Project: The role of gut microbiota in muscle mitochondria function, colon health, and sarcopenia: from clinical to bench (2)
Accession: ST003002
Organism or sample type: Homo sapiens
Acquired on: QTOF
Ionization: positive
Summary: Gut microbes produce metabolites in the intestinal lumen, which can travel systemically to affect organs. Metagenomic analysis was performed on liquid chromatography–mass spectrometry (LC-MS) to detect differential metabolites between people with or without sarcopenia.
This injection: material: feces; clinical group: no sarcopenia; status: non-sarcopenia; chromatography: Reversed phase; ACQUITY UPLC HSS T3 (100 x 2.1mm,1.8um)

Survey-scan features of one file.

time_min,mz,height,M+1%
5.70,395.1,1.5e3,27
5.70,355.2,9.1e2,-
5.70,373.2,7.9e2,-
5.70,225.2,3.6e2,-
5.70,247.2,2.7e2,-
5.71,335.2,2.0e3,19
5.71,418.2,1.2e3,-
5.71,209.2,7.7e2,-
5.71,302.2,6.3e2,-
5.71,303.2,4.0e2,-
5.71,225.2,3.3e2,-
5.72,649.2,6.5e2,-
5.72,756.4,5.0e2,-
5.72,639.3,3.4e2,-
5.73,383.3,7.3e2,-
5.73,563.4,3.1e2,-
5.73,220.1,3.0e2,-
5.74,204.1,6.1e2,-
5.74,855.5,2.1e3,46
5.74,447.2,1.9e3,-
5.74,431.3,1.0e3,-
5.74,924.5,8.4e2,49
5.74,693.3,6.3e2,42
5.74,897.5,4.7e2,-
5.74,532.2,2.9e2,-
5.74,671.3,2.6e2,-
5.75,426.3,1.2e3,-
5.75,391.3,9.8e2,-
5.75,516.3,5.3e2,-
5.77,361.3,5.3e2,-
5.78,424.3,1.3e3,23
5.78,621.3,7.5e2,-
5.78,837.5,5.0e2,-
5.78,81.1,4.5e2,-
5.79,244.2,1.8e3,-
5.79,445.2,3.5e2,-
5.79,251.2,2.9e2,-
5.81,395.1,1.8e3,-
5.81,368.2,7.4e2,-
5.81,291.2,5.4e2,-
